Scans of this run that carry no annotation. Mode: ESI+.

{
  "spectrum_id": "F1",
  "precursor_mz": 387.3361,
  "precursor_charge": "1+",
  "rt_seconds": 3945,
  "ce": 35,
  "m_z": [176.0589, 188.0505, 208.1147, 231.1701, 286.3519, 299.3036, 328.3052, 369.2251],
  "height": [120, 985, 31, 62, 58, 33, 1000, 26]
}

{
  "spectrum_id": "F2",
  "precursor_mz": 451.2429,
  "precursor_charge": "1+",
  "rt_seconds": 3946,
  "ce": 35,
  "m_z": [176.0693, 182.0300, 235.2801, 243.2866, 245.0525, 261.1542, 272.7866, 274.1508, 275.1102, 277.0846, 291.1112, 293.1890, 300.3150, 304.3400, 305.2516, 307.2104, 318.3292, 337.2711, 347.1519, 365.3495, 373.2896, 378.9613, 390.8572, 393.4428, 401.3540, 402.3306, 405.2515, 407.2918, 415.2821, 416.6607, 417.3844, 419.3103, 422.3930, 432.3582, 433.2978, 434.3861],
  "height": [70, 49, 53, 119, 82, 137, 365, 51, 109, 50, 413, 49, 82, 479, 1000, 74, 55, 62, 68, 82, 102, 69, 52, 62, 212, 61, 57, 80, 244, 154, 333, 330, 86, 174, 655, 68]
}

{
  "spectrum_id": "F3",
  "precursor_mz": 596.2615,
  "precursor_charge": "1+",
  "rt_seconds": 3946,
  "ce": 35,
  "m_z": [225.8955, 289.2661, 339.2237, 365.2948, 374.3527, 435.2504, 448.5125, 449.4417, 467.2222, 489.2795, 518.1966, 520.2846, 521.3400, 522.3409, 546.3862, 552.6163, 560.3917, 564.2859, 567.3846, 577.4128, 578.3297],
  "height": [31, 37, 34, 39, 41, 326, 20, 43, 121, 221, 21, 32, 123, 22, 37, 30, 23, 1000, 25, 142, 158]
}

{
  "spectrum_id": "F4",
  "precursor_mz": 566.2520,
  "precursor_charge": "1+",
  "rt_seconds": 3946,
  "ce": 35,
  "m_z": [179.0797, 184.0746, 241.0893, 259.3077, 273.1632, 274.2036, 275.1971, 291.0502, 292.2101, 316.2068, 334.1233, 367.2811, 388.3823, 389.2640, 401.2803, 402.3079, 404.3636, 405.4310, 419.2836, 420.2391, 421.2642, 435.0935, 437.2917, 438.2872, 463.3088, 473.2832, 474.4257, 491.2682, 492.3663, 502.4429, 520.3141, 530.3989, 531.5053, 548.3607, 549.3580, 557.3468],
  "height": [59, 62, 35, 75, 79, 75, 86, 81, 32, 104, 42, 118, 106, 32, 159, 111, 98, 40, 305, 276, 61, 32, 233, 51, 48, 86, 70, 141, 90, 32, 45, 32, 38, 1000, 508, 48]
}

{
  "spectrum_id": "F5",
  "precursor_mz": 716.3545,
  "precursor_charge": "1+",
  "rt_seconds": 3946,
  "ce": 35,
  "m_z": [270.8839, 274.1038, 285.1118, 297.3481, 308.1690, 373.3583, 391.4810, 401.4120, 409.3873, 419.1390, 425.2560, 441.4764, 442.8343, 466.5527, 467.4107, 498.0742, 499.3115, 539.4576, 551.6692, 553.7438, 568.9736, 569.6035, 572.3738, 586.4930, 587.4025, 617.3292, 623.3779, 633.6030, 638.8073, 642.0154, 654.6616, 672.5510, 678.5084, 692.7006, 698.2613, 699.2836],
  "height": [42, 364, 62, 36, 44, 59, 64, 79, 257, 192, 83, 55, 144, 51, 37, 64, 98, 41, 61, 43, 90, 1000, 41, 58, 275, 43, 59, 59, 36, 96, 57, 163, 46, 121, 775, 61]
}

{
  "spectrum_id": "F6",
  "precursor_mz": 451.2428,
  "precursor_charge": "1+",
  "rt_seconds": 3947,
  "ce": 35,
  "m_z": [162.1277, 182.1052, 199.0399, 201.1582, 243.1536, 245.2384, 261.0831, 272.2821, 273.1488, 274.3014, 275.2201, 287.2520, 289.3000, 291.2653, 300.3499, 304.2888, 305.2678, 307.1968, 347.1742, 365.1754, 373.3802, 379.1953, 391.4041, 401.2823, 402.3297, 404.7267, 406.9544, 415.3045, 416.4453, 417.3981, 419.2648, 423.3173, 432.3400, 433.2990, 434.3750, 441.9973],
  "height": [108, 51, 52, 56, 143, 73, 87, 107, 165, 62, 131, 53, 61, 465, 40, 377, 1000, 82, 62, 94, 54, 48, 80, 389, 57, 51, 76, 191, 123, 380, 463, 66, 145, 625, 90, 54]
}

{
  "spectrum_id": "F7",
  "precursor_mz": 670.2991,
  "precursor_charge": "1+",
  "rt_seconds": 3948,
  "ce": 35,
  "m_z": [215.1510, 235.2059, 256.2506, 267.1017, 280.9366, 295.0419, 297.1595, 308.0618, 313.3724, 330.6698, 331.3004, 363.2029, 405.7585, 416.3411, 431.2885, 473.3390, 491.2730, 492.2109, 505.2969, 509.2751, 523.3134, 524.4901, 541.2542, 563.3942, 582.0738, 595.3929, 596.8610, 613.9348, 620.3803, 638.2857, 651.4445, 652.3438, 653.3098, 661.5499],
  "height": [24, 21, 24, 83, 26, 160, 21, 70, 38, 29, 78, 48, 36, 45, 98, 48, 1000, 103, 213, 753, 611, 33, 394, 99, 26, 570, 57, 28, 93, 892, 79, 147, 39, 26]
}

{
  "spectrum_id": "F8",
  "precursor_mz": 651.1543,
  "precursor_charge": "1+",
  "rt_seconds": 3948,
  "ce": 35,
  "m_z": [184.1418, 271.1341, 403.1644, 433.0710, 519.2092, 565.2780, 633.2424, 641.5366],
  "height": [24, 1000, 26, 64, 643, 37, 43, 21]
}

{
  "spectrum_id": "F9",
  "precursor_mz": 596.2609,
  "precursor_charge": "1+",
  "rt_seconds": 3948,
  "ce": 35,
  "m_z": [241.2114, 265.0947, 301.1190, 365.4069, 374.2328, 435.3813, 453.1374, 461.2250, 465.9858, 467.2827, 489.2761, 518.3866, 521.2000, 526.5813, 532.3582, 546.4570, 550.1891, 564.2125, 573.6219, 577.5879, 578.4034, 581.1614, 586.9130],
  "height": [37, 26, 20, 25, 80, 405, 26, 21, 22, 125, 155, 34, 75, 22, 23, 35, 26, 1000, 20, 127, 167, 20, 31]
}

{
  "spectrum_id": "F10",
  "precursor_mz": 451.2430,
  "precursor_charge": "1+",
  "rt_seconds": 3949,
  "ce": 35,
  "m_z": [162.0494, 176.9910, 194.0415, 235.1771, 243.2661, 245.2426, 261.2039, 272.2295, 273.1126, 274.2454, 275.2100, 290.2657, 291.2161, 292.2302, 304.3399, 305.1481, 307.2628, 323.1989, 347.2254, 356.2724, 365.2338, 373.2274, 379.3240, 383.4298, 384.2681, 391.1938, 401.2368, 402.3341, 406.8911, 415.3070, 416.4155, 417.3283, 419.2333, 433.3323, 434.1812, 441.9377],
  "height": [65, 34, 33, 62, 79, 55, 137, 91, 184, 56, 99, 78, 386, 34, 464, 1000, 97, 54, 55, 41, 43, 68, 41, 43, 34, 52, 261, 80, 53, 197, 88, 520, 384, 629, 63, 72]
}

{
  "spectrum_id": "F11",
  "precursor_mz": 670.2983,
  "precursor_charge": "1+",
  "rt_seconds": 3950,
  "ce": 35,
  "m_z": [210.2267, 235.1759, 237.9078, 267.1930, 295.1080, 297.1007, 308.0938, 313.2015, 331.2365, 340.9527, 345.2843, 351.1301, 353.0250, 363.1517, 388.4783, 395.2567, 405.4401, 420.4102, 431.2408, 473.3411, 491.3145, 492.3470, 500.0312, 505.3509, 509.2221, 523.3461, 541.2347, 563.3343, 575.0980, 595.4588, 611.4999, 620.3004, 638.3595, 651.6321, 652.3820, 661.3274],
  "height": [22, 26, 28, 53, 182, 34, 73, 37, 134, 27, 46, 28, 29, 106, 23, 29, 23, 43, 141, 118, 914, 53, 24, 160, 1000, 584, 564, 81, 28, 528, 27, 101, 936, 67, 170, 26]
}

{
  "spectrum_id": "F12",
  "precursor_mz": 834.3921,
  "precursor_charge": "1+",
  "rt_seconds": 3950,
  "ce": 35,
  "m_z": [276.1231, 330.1951, 559.5010, 687.4183, 688.3568, 705.4069, 816.4907, 817.1584],
  "height": [54, 101, 70, 34, 32, 1000, 50, 21]
}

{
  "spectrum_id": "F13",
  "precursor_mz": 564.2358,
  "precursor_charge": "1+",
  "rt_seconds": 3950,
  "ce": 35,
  "m_z": [176.9821, 248.1449, 257.2455, 277.3324, 314.3613, 315.3456, 316.2752, 331.9999, 360.3718, 386.3663, 417.2802, 435.3287, 445.3525, 461.3881, 489.2883, 518.4183, 520.4579, 528.3981, 545.3644, 546.3173, 547.3557, 555.6055],
  "height": [26, 24, 39, 21, 45, 27, 37, 57, 23, 78, 614, 247, 28, 51, 1000, 34, 625, 26, 101, 198, 33, 24]
}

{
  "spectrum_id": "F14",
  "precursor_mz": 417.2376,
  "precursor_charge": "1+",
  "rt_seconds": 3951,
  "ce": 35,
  "m_z": [256.2101, 288.2172, 368.2364, 385.2932, 399.1170, 400.2987],
  "height": [156, 1000, 22, 130, 63, 333]
}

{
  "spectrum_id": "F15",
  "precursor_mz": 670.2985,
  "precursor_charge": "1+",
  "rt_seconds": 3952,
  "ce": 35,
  "m_z": [267.1871, 281.1815, 295.0331, 297.0217, 308.2149, 313.2548, 331.1886, 345.2827, 351.2503, 363.0624, 388.3657, 416.3167, 420.4624, 430.8963, 431.5051, 473.3909, 491.2630, 492.2864, 505.2669, 509.3182, 523.2375, 541.2512, 563.3840, 595.4608, 620.2811, 624.2975, 638.3477, 651.1505, 652.3101],
  "height": [51, 20, 128, 34, 39, 53, 118, 29, 28, 72, 31, 33, 37, 50, 100, 57, 1000, 83, 163, 754, 634, 401, 64, 563, 104, 30, 936, 62, 204]
}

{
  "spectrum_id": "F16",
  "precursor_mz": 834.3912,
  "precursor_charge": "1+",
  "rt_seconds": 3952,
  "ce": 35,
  "m_z": [276.2206, 330.2087, 559.3876, 688.3822, 705.3845, 816.5558],
  "height": [35, 90, 102, 48, 1000, 62]
}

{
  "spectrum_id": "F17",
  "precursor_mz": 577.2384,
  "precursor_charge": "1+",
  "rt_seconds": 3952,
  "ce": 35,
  "m_z": [177.0464, 272.2299, 305.2933, 306.2328, 330.2781, 331.3480, 359.1426, 371.2278, 377.2487, 384.7220, 389.1199, 390.1500, 401.1965, 402.2901, 403.3448, 407.2886, 413.0263, 430.2829, 431.2371, 448.2797, 459.2079, 477.3032, 503.7025, 513.2449, 515.3187, 524.3371, 531.3694, 532.3149, 541.2765, 542.2037, 558.2496, 559.2836, 560.2851, 561.7767, 568.1073],
  "height": [33, 27, 87, 30, 30, 28, 47, 26, 22, 29, 80, 55, 1000, 164, 201, 192, 36, 64, 57, 47, 27, 23, 27, 52, 24, 20, 52, 20, 188, 76, 50, 1000, 68, 38, 30]
}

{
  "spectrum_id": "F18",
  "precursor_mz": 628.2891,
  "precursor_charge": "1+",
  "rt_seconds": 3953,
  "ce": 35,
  "m_z": [435.1879, 564.2070, 596.1714, 609.4186],
  "height": [20, 469, 1000, 21]
}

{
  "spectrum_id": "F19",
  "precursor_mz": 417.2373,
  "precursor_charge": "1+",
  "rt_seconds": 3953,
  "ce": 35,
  "m_z": [256.1784, 288.2683, 357.2769, 368.2041, 385.2805, 398.3908, 399.2937, 400.2766],
  "height": [143, 1000, 31, 20, 127, 21, 54, 325]
}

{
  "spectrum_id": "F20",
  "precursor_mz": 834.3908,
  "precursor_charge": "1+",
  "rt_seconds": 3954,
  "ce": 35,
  "m_z": [276.1948, 330.1697, 559.4111, 686.3771, 687.4420, 688.4553, 705.4820, 816.4747, 817.4728],
  "height": [39, 97, 95, 31, 35, 30, 1000, 57, 21]
}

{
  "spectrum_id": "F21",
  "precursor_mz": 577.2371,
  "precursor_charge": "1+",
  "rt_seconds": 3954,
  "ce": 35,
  "m_z": [177.0821, 248.2409, 278.2534, 290.2979, 305.2374, 306.3208, 312.3058, 331.3270, 359.1700, 371.3789, 389.2501, 390.3403, 400.6827, 401.3013, 402.2759, 403.2672, 407.1877, 413.3330, 431.4133, 447.3022, 448.3079, 459.3360, 480.8401, 504.1907, 513.3260, 515.2682, 523.3000, 531.3392, 541.2505, 542.2707, 543.4016, 558.6586, 559.3449, 560.3992, 567.6470, 568.5619],
  "height": [88, 29, 38, 25, 230, 36, 23, 24, 55, 43, 92, 46, 263, 628, 99, 143, 107, 38, 97, 34, 70, 28, 33, 55, 46, 24, 29, 53, 146, 104, 25, 158, 1000, 55, 30, 24]
}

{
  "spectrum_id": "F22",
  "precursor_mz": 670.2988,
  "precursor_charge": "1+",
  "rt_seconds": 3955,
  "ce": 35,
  "m_z": [260.7278, 267.1908, 295.0382, 303.3237, 308.0754, 313.1904, 331.2660, 332.3781, 345.2874, 363.2916, 420.2357, 431.2585, 432.3892, 473.4287, 474.4729, 491.2615, 492.2870, 493.2213, 505.3373, 506.4134, 509.3061, 510.3240, 523.2376, 524.3441, 541.2213, 542.3434, 563.2951, 564.3827, 595.4162, 596.4464, 620.3311, 621.4482, 638.3705, 639.2979, 652.3468, 653.4363],
  "height": [31, 106, 183, 39, 65, 95, 115, 35, 53, 72, 46, 124, 84, 46, 43, 983, 473, 42, 155, 120, 983, 315, 757, 325, 635, 247, 83, 63, 495, 282, 119, 61, 1000, 604, 170, 134]
}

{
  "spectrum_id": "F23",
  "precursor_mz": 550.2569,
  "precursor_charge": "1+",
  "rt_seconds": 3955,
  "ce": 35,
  "m_z": [189.0715, 243.2196, 318.2422, 372.3290, 403.2686, 421.2723, 429.0352, 457.2384, 475.3842, 531.6323, 532.4531],
  "height": [140, 21, 23, 46, 1000, 170, 34, 24, 104, 50, 162]
}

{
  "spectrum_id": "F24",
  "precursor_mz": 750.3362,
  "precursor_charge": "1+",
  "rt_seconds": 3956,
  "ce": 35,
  "m_z": [276.2184, 379.1678, 475.3651, 508.3036, 603.3671, 621.3040, 732.4310],
  "height": [27, 38, 79, 26, 1000, 116, 47]
}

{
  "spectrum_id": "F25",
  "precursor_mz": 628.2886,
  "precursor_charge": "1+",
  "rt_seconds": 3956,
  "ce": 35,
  "m_z": [435.3890, 564.2197, 596.1636],
  "height": [23, 455, 1000]
}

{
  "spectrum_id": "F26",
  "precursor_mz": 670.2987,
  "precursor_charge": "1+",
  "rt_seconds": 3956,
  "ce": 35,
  "m_z": [267.1396, 295.0656, 296.1344, 308.2260, 313.1381, 314.2760, 331.0889, 332.2573, 363.0717, 388.3550, 406.4260, 416.0563, 431.2131, 432.3745, 473.3200, 474.3667, 491.2921, 492.3212, 505.3195, 506.4610, 509.2570, 510.2939, 523.2613, 524.2911, 541.2164, 542.2578, 563.3875, 564.3647, 595.3979, 596.3924, 620.2996, 621.5344, 638.3651, 639.4075, 652.3732, 653.3886],
  "height": [73, 140, 35, 69, 85, 29, 98, 40, 90, 33, 29, 30, 77, 49, 62, 28, 961, 430, 139, 74, 839, 352, 617, 258, 665, 213, 68, 49, 427, 287, 70, 72, 1000, 451, 151, 78]
}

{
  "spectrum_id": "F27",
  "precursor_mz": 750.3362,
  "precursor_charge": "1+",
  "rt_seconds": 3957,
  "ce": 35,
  "m_z": [276.0913, 379.2360, 475.2115, 476.3762, 508.4185, 586.3677, 603.4066, 604.4097, 621.3477, 622.4000, 732.4429, 733.3937],
  "height": [31, 38, 64, 38, 23, 27, 1000, 532, 154, 61, 41, 20]
}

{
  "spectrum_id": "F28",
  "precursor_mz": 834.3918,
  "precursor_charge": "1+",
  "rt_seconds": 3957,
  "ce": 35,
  "m_z": [276.2512, 330.1512, 559.4018, 560.4097, 687.3777, 688.4352, 705.4084, 706.4012, 816.5287, 817.4714],
  "height": [45, 63, 87, 23, 25, 58, 1000, 330, 49, 45]
}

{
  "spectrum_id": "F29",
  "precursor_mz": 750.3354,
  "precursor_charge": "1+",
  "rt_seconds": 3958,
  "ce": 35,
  "m_z": [276.1178, 379.2621, 475.3575, 603.3712, 621.2971, 732.4379],
  "height": [26, 32, 59, 1000, 106, 28]
}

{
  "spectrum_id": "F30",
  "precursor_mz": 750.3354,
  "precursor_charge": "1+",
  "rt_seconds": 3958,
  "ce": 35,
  "m_z": [276.1553, 379.2377, 475.3733, 508.2469, 586.5026, 603.4233, 604.3934, 621.3307, 622.3839, 732.4383, 733.3961],
  "height": [33, 47, 66, 25, 27, 1000, 422, 159, 42, 33, 25]
}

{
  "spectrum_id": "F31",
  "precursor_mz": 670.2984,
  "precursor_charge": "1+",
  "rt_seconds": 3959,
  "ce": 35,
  "m_z": [267.1806, 295.0267, 296.1535, 308.2966, 313.2420, 331.2374, 332.2695, 341.0853, 345.1144, 363.0941, 364.2773, 420.3423, 431.2420, 432.3649, 473.4497, 491.2280, 492.2597, 493.2343, 505.3207, 506.3500, 509.2938, 510.2816, 523.2772, 524.3260, 541.1765, 542.2407, 563.3990, 564.5201, 595.3708, 596.4432, 620.4217, 621.4164, 638.3060, 639.3938, 652.3361, 653.4457],
  "height": [62, 176, 33, 52, 85, 130, 87, 30, 38, 60, 30, 42, 120, 51, 37, 936, 550, 42, 191, 100, 836, 397, 723, 376, 549, 307, 64, 32, 452, 341, 160, 57, 1000, 625, 162, 102]
}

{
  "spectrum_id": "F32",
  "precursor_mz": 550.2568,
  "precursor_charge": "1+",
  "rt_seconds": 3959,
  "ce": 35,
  "m_z": [189.0829, 243.2073, 300.2735, 318.2127, 372.2810, 403.3061, 421.0916, 429.0516, 475.2344, 532.3061],
  "height": [113, 34, 29, 29, 31, 1000, 125, 20, 78, 111]
}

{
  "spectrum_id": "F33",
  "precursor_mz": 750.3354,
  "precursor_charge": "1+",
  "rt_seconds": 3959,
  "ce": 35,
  "m_z": [276.1440, 379.1722, 381.2819, 475.3193, 476.3847, 477.4561, 603.4808, 604.4423, 605.4109, 621.5699, 622.4105, 623.2968, 733.5501, 734.4836],
  "height": [26, 33, 21, 30, 58, 35, 295, 1000, 691, 56, 140, 91, 46, 35]
}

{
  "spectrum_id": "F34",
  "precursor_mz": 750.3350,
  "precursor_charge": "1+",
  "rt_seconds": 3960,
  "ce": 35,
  "m_z": [276.2126, 379.1754, 475.3542, 508.2540, 603.3873, 604.3877, 621.3127, 622.4193, 732.4506],
  "height": [25, 43, 59, 23, 1000, 279, 148, 31, 37]
}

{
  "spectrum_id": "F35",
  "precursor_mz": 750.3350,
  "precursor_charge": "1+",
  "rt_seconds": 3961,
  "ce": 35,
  "m_z": [276.1311, 379.1951, 475.3638, 476.3724, 477.3363, 587.4802, 603.4241, 604.4156, 605.4116, 621.4369, 622.3474, 623.3383, 733.4051, 734.4984],
  "height": [26, 33, 29, 57, 24, 21, 227, 1000, 449, 38, 157, 42, 41, 29]
}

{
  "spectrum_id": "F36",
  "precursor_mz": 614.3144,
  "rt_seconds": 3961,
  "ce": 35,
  "m_z": [368.3569, 406.9338, 434.4531, 438.9186, 441.2360, 454.3104, 457.1782, 460.8566, 466.4146, 467.3089, 470.3580, 506.7806, 514.5356, 519.5965, 521.4271, 531.8326, 539.1465, 539.7925, 540.8452, 546.8215, 550.4932, 555.6905, 564.4350, 567.5782, 568.2783, 569.3802, 577.3419, 581.3493, 582.3417, 583.4739, 586.9185, 588.7806, 595.5276, 596.4083, 597.1403, 605.1719],
  "height": [224, 129, 118, 111, 99, 354, 185, 140, 153, 338, 110, 117, 102, 111, 117, 149, 141, 123, 310, 122, 95, 150, 621, 197, 118, 263, 95, 562, 489, 199, 215, 106, 1000, 969, 114, 175]
}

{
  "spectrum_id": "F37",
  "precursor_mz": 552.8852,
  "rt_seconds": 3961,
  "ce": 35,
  "m_z": [179.1086, 191.0123, 290.0294, 322.2921, 372.1212, 391.2453, 403.2978, 404.2681, 405.2949, 406.2673, 423.3291, 424.3518, 441.1131, 444.3148, 449.9942, 472.3993, 474.4009, 477.3570, 478.8658, 479.6605, 487.7497, 488.5313, 494.1921, 506.1500, 514.0264, 516.0389, 517.3898, 520.5010, 521.4586, 522.3467, 524.8245, 526.9096, 534.2398, 535.2338, 536.6379, 543.5815],
  "height": [38, 103, 50, 49, 37, 33, 61, 155, 1000, 141, 463, 50, 74, 52, 34, 40, 74, 89, 133, 65, 162, 42, 46, 71, 48, 69, 81, 95, 42, 56, 51, 32, 289, 261, 50, 193]
}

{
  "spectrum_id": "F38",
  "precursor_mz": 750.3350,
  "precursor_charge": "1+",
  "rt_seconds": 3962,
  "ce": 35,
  "m_z": [276.1036, 379.2133, 380.2506, 475.3885, 476.3500, 587.4109, 603.3897, 604.4234, 605.4265, 621.4717, 622.3881, 623.4222, 733.3936],
  "height": [25, 30, 22, 27, 46, 21, 190, 1000, 288, 35, 135, 34, 31]
}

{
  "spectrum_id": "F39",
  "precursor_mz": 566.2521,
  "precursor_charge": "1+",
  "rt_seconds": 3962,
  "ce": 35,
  "m_z": [162.0750, 179.1224, 215.0469, 228.1549, 233.1792, 241.2504, 271.1280, 272.1036, 273.1320, 274.1822, 275.2537, 291.1603, 292.2252, 316.1578, 318.3259, 386.2698, 388.4220, 401.3657, 402.2707, 404.2297, 418.7025, 419.3194, 420.1640, 434.1895, 436.2281, 437.3331, 473.3642, 490.2936, 491.3062, 492.5884, 504.3108, 520.3092, 521.4616, 530.3994, 548.2615, 556.6439],
  "height": [29, 59, 29, 29, 31, 40, 102, 102, 74, 75, 68, 30, 27, 91, 29, 30, 34, 217, 29, 181, 70, 237, 28, 80, 32, 146, 134, 56, 98, 41, 57, 27, 61, 33, 1000, 33]
}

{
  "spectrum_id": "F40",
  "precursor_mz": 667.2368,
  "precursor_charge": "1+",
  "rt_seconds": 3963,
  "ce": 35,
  "m_z": [199.0822, 234.0347, 308.2924, 316.3614, 390.1860, 404.3138, 418.8684, 420.7314, 423.0082, 473.3417, 476.3170, 479.2883, 504.6562, 505.4351, 519.4194, 520.3871, 525.5447, 549.2679, 550.5585, 569.5690, 576.6926, 591.2853, 592.2679, 593.3416, 606.9114, 607.5402, 621.1914, 622.4517, 623.4870, 624.1529, 629.0638, 644.8336, 648.6602, 649.3489, 650.5519, 657.3491],
  "height": [143, 150, 483, 274, 87, 140, 114, 103, 107, 118, 128, 214, 194, 181, 96, 147, 151, 181, 111, 92, 145, 304, 315, 212, 123, 156, 201, 103, 149, 92, 181, 139, 1000, 637, 143, 89]
}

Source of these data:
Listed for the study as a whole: Petroselinum crispum, blank sample
MS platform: LTQ-FT (Thermo Fisher Scientific)
This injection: tissue: root; organism: Petroselinum crispum; treatment: cultivation shelf grown; cultivar: Paramount
Dataset: LC-MS analysis of parsley
Repository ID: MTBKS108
